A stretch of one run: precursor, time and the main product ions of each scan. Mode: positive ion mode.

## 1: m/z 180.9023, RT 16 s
154.083[8] | 180.903[100]

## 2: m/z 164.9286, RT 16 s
96.921[17] | 98.913[4] | 119.984[3] | 164.932[100]

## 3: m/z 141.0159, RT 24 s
82.068[5] | 94.030[6] | 95.059[7] | 97.029[6] | 98.014[5] | 112.042[8] | 121.043[5] | 122.034[5] | 123.027[9] | 123.054[79] | 124.048[5] | 124.070[8] | 125.025[3] | 128.108[6] | 141.015[100]

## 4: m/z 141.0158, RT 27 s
84.041[5] | 88.115[4] | 94.030[12] | 104.979[4] | 112.038[18] | 122.025[6] | 123.053[15] | 124.063[12] | 129.023[5] | 141.016[100]

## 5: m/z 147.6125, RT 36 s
84.082[6] | 100.075[4] | 107.049[100] | 108.052[4] | 112.111[10] | 120.066[2] | 121.065[13] | 129.136[12] | 130.048[6] | 130.073[3] | 131.050[3] | 135.016[2] | 139.099[15]

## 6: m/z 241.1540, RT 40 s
85.029[8] | 86.094[8] | 100.067[6] | 106.059[7] | 111.058[8] | 116.073[9] | 127.051[15] | 132.099[6] | 136.037[6] | 137.059[10] | 137.077[12] | 141.048[9] | 152.071[15] | 153.095[7] | 157.077[7] | 158.078[6] | 165.053[8] | 166.058[8] | 176.098[8] | 180.100[6] | 181.121[7] | 196.060[7] | 197.120[9] | 204.075[9] | 210.099[8] | 218.012[14] | 226.113[8] | 241.154[100]

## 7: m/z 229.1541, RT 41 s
84.082[22] | 86.066[10] | 114.058[12] | 116.073[10] | 121.079[8] | 122.061[8] | 130.080[8] | 131.003[12] | 133.035[18] | 137.106[9] | 146.084[12] | 156.026[8] | 157.053[8] | 158.014[8] | 159.076[8] | 159.970[8] | 164.069[10] | 169.100[10] | 182.044[10] | 185.096[12] | 191.112[9] | 194.079[17] | 206.027[10] | 211.111[12] | 212.090[33] | 212.780[11] | 227.140[9] | 229.153[100]

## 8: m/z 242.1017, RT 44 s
99.045[19] | 112.990[20] | 118.087[22] | 124.039[24] | 127.047[18] | 134.959[19] | 135.069[19] | 136.082[19] | 145.069[20] | 146.060[32] | 152.070[27] | 153.112[20] | 160.048[22] | 162.055[31] | 178.083[20] | 180.063[17] | 183.076[28] | 185.104[22] | 196.061[26] | 197.131[39] | 198.024[24] | 207.112[23] | 212.117[24] | 218.006[26] | 221.040[17] | 223.121[20] | 227.099[21] | 242.098[100]

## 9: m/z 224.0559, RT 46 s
84.081[19] | 100.073[14] | 102.057[14] | 120.077[28] | 124.039[11] | 126.056[10] | 134.063[11] | 135.044[11] | 136.015[14] | 137.068[13] | 144.962[11] | 159.970[11] | 162.053[100] | 162.132[11] | 165.029[13] | 166.081[12] | 172.073[14] | 178.078[15] | 179.071[11] | 193.019[11] | 202.085[19] | 206.052[19] | 206.098[39] | 206.162[17] | 208.031[11] | 208.069[17] | 216.126[14] | 217.127[11]

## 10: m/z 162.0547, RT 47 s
100.070[10] | 101.081[13] | 134.054[11] | 134.069[10] | 137.060[16] | 139.035[17] | 143.070[9] | 143.089[5] | 147.160[8] | 162.055[100]

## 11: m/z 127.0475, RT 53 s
81.042[30] | 84.047[64] | 84.960[89] | 85.965[100] | 86.028[25] | 109.029[55] | 110.015[61] | 115.030[77] | 118.965[77]

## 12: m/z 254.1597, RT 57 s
121.047[9] | 122.065[7] | 123.042[16] | 124.081[9] | 130.068[12] | 132.084[6] | 137.046[20] | 147.109[10] | 149.002[8] | 166.089[11] | 167.010[6] | 168.074[8] | 174.011[9] | 179.110[10] | 181.969[7] | 190.068[8] | 195.112[34] | 202.113[15] | 208.079[7] | 209.042[8] | 209.979[10] | 210.128[7] | 210.954[10] | 235.123[10] | 236.091[9] | 236.138[9] | 237.023[7] | 254.163[100]

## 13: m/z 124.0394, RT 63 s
108.043[7] | 124.040[100]

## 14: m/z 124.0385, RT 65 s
79.054[7] | 80.051[6] | 80.103[5] | 96.081[7] | 97.060[6] | 102.973[5] | 122.021[4] | 124.039[100]

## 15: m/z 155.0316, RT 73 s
109.078[10] | 112.034[15] | 121.039[15] | 134.055[10] | 137.027[9] | 143.017[12] | 155.035[100]

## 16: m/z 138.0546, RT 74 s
74.955[7] | 109.066[8] | 120.042[16] | 134.959[6] | 138.057[100]

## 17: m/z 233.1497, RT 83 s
80.050[11] | 81.041[10] | 84.081[9] | 117.056[10] | 119.061[14] | 129.090[9] | 131.052[15] | 132.104[22] | 133.105[14] | 137.064[11] | 138.061[12] | 144.955[11] | 148.059[9] | 158.957[9] | 174.093[16] | 185.083[11] | 187.124[16] | 189.020[12] | 189.136[9] | 201.002[10] | 204.045[9] | 204.969[11] | 209.097[11] | 210.118[13] | 214.112[35] | 215.146[22] | 216.139[10] | 233.147[100]

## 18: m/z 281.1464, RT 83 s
86.100[13] | 120.080[19] | 128.076[13] | 132.103[11] | 135.000[10] | 136.077[23] | 137.046[10] | 147.064[15] | 150.069[18] | 151.065[10] | 161.024[12] | 170.139[11] | 176.084[19] | 200.068[20] | 203.112[11] | 210.089[12] | 211.938[12] | 215.134[10] | 216.101[10] | 220.038[16] | 220.119[12] | 233.085[12] | 236.148[12] | 238.111[11] | 250.032[10] | 262.108[33] | 278.004[10] | 281.150[100]

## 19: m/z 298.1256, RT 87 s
81.041[44] | 84.082[56] | 86.099[87] | 123.057[70] | 123.090[56] | 126.058[45] | 150.108[48] | 152.054[75] | 160.102[47] | 162.088[44] | 164.074[46] | 166.086[100] | 170.083[57] | 185.080[67] | 188.068[49] | 192.098[53] | 210.113[45] | 227.097[43] | 234.106[48] | 237.033[49] | 254.121[55] | 265.095[46] | 278.107[51] | 279.098[46] | 280.118[66] | 296.161[71] | 296.191[44] | 298.124[79]

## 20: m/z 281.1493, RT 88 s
114.065[14] | 120.078[18] | 129.103[25] | 135.052[13] | 136.075[81] | 137.050[13] | 141.103[12] | 147.110[14] | 150.078[77] | 151.066[10] | 165.077[20] | 166.074[17] | 172.096[11] | 175.087[15] | 176.064[15] | 180.063[13] | 183.060[13] | 191.071[11] | 192.055[11] | 207.088[11] | 208.135[12] | 227.138[11] | 228.138[17] | 234.125[11] | 262.125[11] | 263.106[13] | 263.155[12] | 281.148[100]

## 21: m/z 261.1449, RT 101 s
84.045[26] | 84.081[18] | 86.097[95] | 104.053[8] | 120.080[20] | 129.071[10] | 129.104[24] | 130.048[14] | 130.086[13] | 132.074[10] | 132.102[78] | 136.075[12] | 143.119[9] | 146.061[16] | 147.110[10] | 150.057[9] | 156.076[11] | 178.085[9] | 183.110[9] | 189.123[16] | 198.110[11] | 215.139[12] | 229.121[9] | 243.134[28] | 244.118[16] | 244.163[15] | 246.074[10] | 261.147[100]

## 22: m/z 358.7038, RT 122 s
84.078[18] | 86.097[100] | 120.077[17] | 129.104[16] | 130.087[14] | 132.101[24] | 147.114[31] | 156.078[14] | 159.078[14] | 173.090[19] | 175.121[17] | 181.100[17] | 182.120[17] | 183.112[24] | 184.083[17] | 201.117[15] | 215.136[26] | 217.135[14] | 226.120[15] | 228.131[22] | 229.117[43] | 242.148[15] | 243.135[39] | 244.165[20] | 245.128[20] | 309.167[52] | 357.175[43] | 358.704[85]

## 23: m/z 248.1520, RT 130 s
84.083[2] | 112.112[6] | 113.071[2] | 115.105[1] | 119.049[5] | 120.056[2] | 129.140[4] | 131.050[2] | 155.118[23] | 156.120[2] | 172.145[2] | 179.085[2] | 181.065[2] | 182.073[1] | 197.097[1] | 203.225[2] | 210.066[4] | 211.107[1] | 212.177[2] | 225.091[61] | 226.061[1] | 226.093[9] | 227.148[4] | 229.203[27] | 230.206[5] | 239.108[2] | 240.140[4] | 248.153[100]

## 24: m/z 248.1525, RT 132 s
84.082[3] | 110.095[2] | 112.113[8] | 115.105[2] | 119.050[7] | 120.056[5] | 129.140[5] | 131.048[3] | 155.118[22] | 156.121[3] | 178.079[2] | 179.084[4] | 181.067[3] | 182.072[2] | 197.098[2] | 210.067[5] | 212.175[3] | 218.139[3] | 223.075[2] | 225.044[1] | 225.091[65] | 226.095[11] | 227.148[7] | 229.202[27] | 230.205[5] | 239.108[3] | 240.137[5] | 248.152[100]

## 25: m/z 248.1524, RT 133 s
84.083[7] | 85.061[2] | 91.055[4] | 101.072[3] | 112.114[5] | 119.050[6] | 120.060[3] | 129.137[2] | 131.085[3] | 145.034[2] | 155.118[23] | 165.071[2] | 179.085[4] | 182.073[3] | 197.131[3] | 207.081[3] | 210.066[6] | 211.109[3] | 211.133[2] | 211.870[2] | 224.114[2] | 225.091[61] | 226.094[13] | 227.097[2] | 227.149[6] | 229.202[19] | 231.127[3] | 248.152[100]

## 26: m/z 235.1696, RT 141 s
81.070[13] | 82.074[9] | 86.099[15] | 105.077[11] | 107.089[25] | 109.100[12] | 110.101[8] | 120.079[21] | 121.102[15] | 123.117[9] | 129.060[12] | 145.063[9] | 145.102[11] | 147.107[8] | 150.095[9] | 155.110[8] | 174.085[8] | 175.149[15] | 189.068[8] | 191.115[10] | 191.143[13] | 205.156[10] | 214.144[9] | 217.040[9] | 217.130[10] | 219.130[8] | 227.154[10] | 235.168[100]

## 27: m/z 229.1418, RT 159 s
98.097[7] | 112.076[7] | 112.117[8] | 119.920[8] | 121.077[6] | 130.084[7] | 139.033[7] | 140.088[10] | 155.072[7] | 157.139[7] | 159.093[6] | 164.121[7] | 177.161[6] | 182.118[6] | 185.000[13] | 185.067[5] | 189.169[6] | 199.077[6] | 200.124[6] | 201.124[8] | 204.963[12] | 207.141[7] | 209.130[9] | 212.104[6] | 212.130[10] | 214.137[6] | 227.171[9] | 229.141[100]

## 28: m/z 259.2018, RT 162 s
86.097[100] | 131.052[6] | 146.117[56] | 147.114[9] | 159.077[6] | 172.072[6] | 187.117[7] | 188.045[6] | 193.139[7] | 196.095[6] | 198.155[6] | 199.179[7] | 214.110[10] | 214.142[8] | 217.118[9] | 223.098[6] | 223.144[15] | 225.152[10] | 232.192[7] | 235.150[9] | 236.116[9] | 241.156[9] | 242.102[11] | 243.087[7] | 243.241[6] | 246.188[7] | 250.183[6] | 259.200[77]

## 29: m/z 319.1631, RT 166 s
117.068[14] | 123.068[14] | 124.075[13] | 137.057[13] | 142.085[10] | 146.062[14] | 150.090[15] | 162.090[10] | 164.067[10] | 172.112[12] | 190.083[17] | 196.099[16] | 202.122[16] | 227.118[14] | 240.121[10] | 243.121[11] | 246.140[28] | 247.143[21] | 256.135[12] | 257.165[35] | 267.196[12] | 287.133[13] | 297.148[12] | 301.141[18] | 302.221[10] | 311.143[13] | 317.192[31] | 319.165[100]

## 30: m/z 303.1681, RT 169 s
81.071[16] | 86.095[18] | 119.084[24] | 124.075[32] | 133.064[82] | 146.032[21] | 147.081[100] | 173.095[68] | 174.088[16] | 180.103[87] | 192.052[16] | 192.110[21] | 206.146[17] | 226.134[19] | 239.104[70] | 240.109[22] | 241.082[20] | 241.174[22] | 255.096[21] | 255.190[18] | 257.158[19] | 267.140[46] | 268.140[27] | 283.106[31] | 285.152[20] | 301.160[26] | 301.183[20] | 303.171[33]

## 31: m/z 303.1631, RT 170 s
119.088[8] | 121.065[10] | 133.064[100] | 135.086[11] | 147.079[28] | 159.082[9] | 173.095[39] | 180.098[27] | 189.129[9] | 197.037[10] | 209.094[8] | 229.087[14] | 239.109[24] | 249.085[8] | 255.100[10] | 257.137[8] | 265.140[11] | 267.138[27] | 284.106[8] | 285.099[9] | 285.170[9] | 286.144[10] | 286.215[10] | 287.184[11] | 288.035[8] | 295.156[10] | 301.136[13] | 301.188[17]

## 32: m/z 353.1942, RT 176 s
86.095[20] | 105.071[16] | 126.089[15] | 133.080[12] | 133.099[13] | 146.105[14] | 157.096[12] | 166.086[16] | 175.125[19] | 191.110[15] | 193.137[13] | 221.092[18] | 223.107[12] | 251.182[15] | 261.181[13] | 269.193[19] | 271.166[31] | 272.171[14] | 287.217[13] | 289.182[18] | 298.177[14] | 315.225[14] | 323.159[15] | 334.220[15] | 335.187[100] | 336.180[24] | 351.154[25] | 351.217[52]

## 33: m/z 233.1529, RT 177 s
84.080[19] | 93.071[17] | 95.073[9] | 95.084[9] | 98.054[9] | 109.063[10] | 123.059[13] | 125.059[13] | 127.036[11] | 134.060[10] | 156.075[22] | 175.035[11] | 176.105[28] | 184.038[14] | 187.071[12] | 187.148[35] | 191.096[12] | 196.077[15] | 199.082[11] | 206.091[12] | 211.133[13] | 214.100[12] | 214.150[10] | 215.148[15] | 216.132[10] | 224.134[11] | 227.118[10] | 233.153[100]

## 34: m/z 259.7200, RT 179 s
91.055[31] | 106.093[32] | 115.056[28] | 120.113[42] | 126.093[51] | 132.086[32] | 133.079[31] | 138.110[28] | 146.128[32] | 165.106[30] | 172.119[27] | 176.029[37] | 180.102[28] | 188.109[36] | 192.156[52] | 212.134[31] | 221.148[29] | 230.143[29] | 233.201[28] | 239.151[44] | 242.213[100] | 248.175[32] | 248.723[49] | 253.042[34] | 258.118[52] | 258.145[33] | 258.180[42] | 259.724[81]

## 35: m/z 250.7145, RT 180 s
119.085[100] | 123.041[56] | 133.103[70] | 148.107[33] | 150.014[33] | 159.116[39] | 161.144[39] | 171.081[33] | 173.109[35] | 177.028[36] | 185.140[42] | 188.160[35] | 196.036[43] | 200.999[37] | 201.131[38] | 208.098[45] | 218.123[48] | 222.274[40] | 233.114[35] | 233.194[45] | 234.127[43] | 236.176[36] | 236.200[36] | 242.195[58] | 242.726[49] | 244.168[40] | 249.092[35] | 249.127[52]

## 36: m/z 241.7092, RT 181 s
85.063[48] | 86.098[44] | 105.071[100] | 118.071[46] | 120.080[52] | 123.040[85] | 135.080[52] | 140.075[54] | 146.126[65] | 146.151[46] | 151.075[76] | 156.060[56] | 165.047[63] | 165.125[50] | 176.081[57] | 180.099[44] | 183.150[50] | 191.115[70] | 205.124[44] | 207.163[46] | 210.053[54] | 220.062[48] | 226.174[44] | 229.083[56] | 233.167[46] | 233.196[56] | 238.120[67] | 240.156[70]

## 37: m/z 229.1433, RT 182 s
85.086[9] | 91.054[12] | 106.074[10] | 107.086[9] | 113.051[10] | 114.093[7] | 120.083[7] | 123.080[10] | 157.101[13] | 162.952[10] | 165.131[16] | 173.115[9] | 174.157[9] | 175.110[13] | 182.113[14] | 184.054[13] | 186.046[18] | 191.046[10] | 193.124[10] | 196.040[8] | 196.141[12] | 201.150[9] | 210.144[9] | 211.132[10] | 218.137[10] | 219.136[9] | 221.143[10] | 229.141[100]

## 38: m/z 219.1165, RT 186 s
81.071[7] | 91.057[9] | 97.065[9] | 100.077[8] | 101.069[9] | 102.039[11] | 120.026[8] | 131.058[12] | 142.090[57] | 149.072[34] | 151.082[16] | 151.114[9] | 160.052[5] | 163.050[7] | 173.132[6] | 173.150[6] | 188.152[6] | 189.159[7] | 194.947[6] | 198.172[10] | 201.131[6] | 203.098[6] | 203.147[8] | 204.784[10] | 213.050[9] | 219.117[100]

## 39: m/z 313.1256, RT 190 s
93.070[6] | 133.067[5] | 133.102[5] | 147.116[7] | 156.097[7] | 160.045[5] | 161.127[7] | 167.087[6] | 168.139[11] | 215.179[7] | 219.136[5] | 228.147[5] | 273.185[5] | 282.064[7] | 290.211[5] | 293.207[10] | 294.143[6] | 294.221[7] | 295.127[6] | 296.168[7] | 297.138[5] | 297.170[7] | 300.112[5] | 304.161[5] | 311.129[6] | 311.178[9] | 311.225[12] | 313.124[100]

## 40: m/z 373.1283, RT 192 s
86.097[23] | 122.039[12] | 135.079[7] | 137.060[100] | 145.103[10] | 165.057[8] | 177.053[9] | 191.070[21] | 192.068[8] | 211.149[12] | 219.023[8] | 219.064[63] | 221.103[7] | 227.176[8] | 267.107[12] | 285.112[13] | 321.248[7] | 327.121[34] | 335.220[9] | 337.102[22] | 353.235[9] | 355.117[57] | 356.116[12] | 371.127[8] | 371.172[14] | 371.205[17] | 371.242[20] | 373.128[60]

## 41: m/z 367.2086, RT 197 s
86.097[7] | 125.096[10] | 148.112[11] | 155.117[9] | 159.116[11] | 163.109[15] | 189.090[8] | 193.131[11] | 205.120[8] | 220.128[11] | 235.076[8] | 271.204[7] | 277.210[8] | 291.160[8] | 319.154[9] | 329.214[8] | 331.192[9] | 333.080[9] | 347.133[9] | 349.149[10] | 349.211[8] | 351.248[9] | 362.095[8] | 365.161[11] | 365.196[11] | 365.241[23] | 365.655[12] | 367.210[100]

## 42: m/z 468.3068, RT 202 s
86.095[3] | 110.070[19] | 111.071[3] | 120.080[3] | 121.070[3] | 125.098[3] | 126.089[4] | 145.101[3] | 149.091[3] | 156.077[69] | 157.080[5] | 159.092[3] | 166.086[3] | 173.134[3] | 199.144[3] | 227.177[3] | 344.172[5] | 345.181[5] | 387.278[3] | 420.291[4] | 431.330[3] | 434.258[3] | 449.279[3] | 465.234[3] | 465.307[4] | 466.287[20] | 466.763[3] | 468.306[100]

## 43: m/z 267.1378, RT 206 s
107.048[74] | 108.053[17] | 113.954[9] | 117.056[12] | 123.057[15] | 133.061[14] | 146.131[13] | 147.082[38] | 159.084[19] | 190.088[9] | 204.104[10] | 219.052[9] | 221.152[10] | 222.113[38] | 222.151[12] | 224.126[12] | 225.125[12] | 232.085[10] | 233.139[12] | 233.189[9] | 236.070[11] | 240.161[11] | 243.173[10] | 249.161[9] | 250.138[9] | 252.064[9] | 253.131[10] | 267.136[100]

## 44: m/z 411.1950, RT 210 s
117.034[11] | 119.042[4] | 129.069[4] | 145.027[26] | 147.044[43] | 149.058[4] | 149.099[4] | 150.090[4] | 175.120[5] | 177.054[100] | 178.028[6] | 178.058[10] | 181.013[4] | 218.122[6] | 235.141[30] | 236.058[4] | 261.125[5] | 265.152[21] | 279.132[7] | 291.130[5] | 373.193[4] | 391.253[5] | 393.188[8] | 409.143[4] | 409.187[7] | 409.231[5] | 409.264[6] | 411.192[81]

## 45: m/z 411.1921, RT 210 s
107.087[5] | 119.047[9] | 145.029[26] | 146.032[5] | 147.044[58] | 149.063[13] | 167.092[5] | 177.055[100] | 178.060[6] | 181.100[5] | 189.125[5] | 210.113[5] | 211.146[4] | 218.119[4] | 229.158[7] | 231.067[4] | 234.138[5] | 235.142[30] | 261.114[5] | 265.150[18] | 278.217[4] | 290.102[8] | 291.123[9] | 344.164[6] | 367.250[4] | 409.213[11] | 409.238[8] | 411.195[74]

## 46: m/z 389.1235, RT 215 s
86.098[18] | 121.102[20] | 123.119[17] | 149.061[38] | 150.068[18] | 161.058[29] | 181.052[22] | 195.067[48] | 201.134[18] | 204.079[19] | 205.153[17] | 222.092[17] | 252.084[19] | 256.102[17] | 265.071[21] | 296.069[21] | 311.090[42] | 313.105[35] | 327.127[16] | 328.099[16] | 335.224[34] | 360.234[27] | 369.245[42] | 371.111[100] | 371.258[27] | 372.118[48] | 373.123[35] | 387.261[45]

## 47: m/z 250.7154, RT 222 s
86.097[20] | 109.106[24] | 115.057[23] | 117.073[19] | 123.079[26] | 126.023[44] | 129.067[20] | 133.100[18] | 138.061[21] | 149.059[17] | 159.118[44] | 169.100[36] | 171.120[20] | 187.148[17] | 194.163[19] | 196.153[17] | 199.167[22] | 205.131[18] | 211.074[73] | 211.229[19] | 217.118[17] | 227.140[21] | 233.200[21] | 234.188[33] | 235.165[18] | 242.207[100] | 249.106[49] | 249.173[46]

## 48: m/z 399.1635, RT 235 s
85.028[7] | 158.088[5] | 173.136[6] | 174.089[6] | 176.109[6] | 180.103[8] | 209.146[6] | 218.116[9] | 225.070[7] | 236.126[13] | 260.126[6] | 278.136[53] | 292.176[6] | 303.171[10] | 337.240[6] | 353.235[6] | 359.214[7] | 375.229[7] | 379.241[5] | 381.204[5] | 381.306[12] | 382.207[6] | 382.272[5] | 383.190[8] | 397.197[12] | 397.253[56] | 397.315[8] | 399.162[100]

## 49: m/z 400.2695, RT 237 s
81.071[2] | 85.030[3] | 109.103[2] | 119.084[3] | 120.077[3] | 135.117[3] | 144.099[4] | 153.127[3] | 159.097[3] | 161.134[4] | 166.091[3] | 167.085[2] | 179.145[4] | 180.104[4] | 197.154[2] | 218.121[2] | 221.149[2] | 245.166[3] | 278.136[3] | 323.179[2] | 367.222[3] | 381.306[7] | 385.228[2] | 388.654[2] | 397.258[2] | 398.055[2] | 398.254[14] | 400.269[100]

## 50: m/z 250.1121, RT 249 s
93.070[7] | 110.073[5] | 115.090[4] | 134.045[12] | 156.079[4] | 157.102[4] | 165.023[4] | 169.100[5] | 173.136[5] | 178.034[5] | 178.134[4] | 180.086[4] | 182.048[95] | 183.049[12] | 187.080[8] | 188.098[4] | 190.074[8] | 193.080[4] | 193.993[4] | 194.057[12] | 200.095[10] | 207.085[4] | 231.177[5] | 234.173[5] | 235.175[4] | 241.125[6] | 246.091[4] | 250.110[100]

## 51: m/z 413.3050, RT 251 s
95.084[9] | 128.055[8] | 135.119[8] | 137.059[10] | 137.098[8] | 141.090[39] | 143.090[8] | 145.102[22] | 149.095[8] | 159.117[10] | 182.104[8] | 211.146[15] | 253.196[16] | 255.215[11] | 269.183[8] | 270.200[8] | 295.246[8] | 359.226[8] | 359.258[18] | 360.262[13] | 377.281[21] | 395.300[44] | 396.292[18] | 397.293[10] | 411.208[10] | 411.246[11] | 411.290[18] | 413.301[100]

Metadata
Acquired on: maXis
Run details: run type: pooled QC
Study: CalTech murine model autism study
Repository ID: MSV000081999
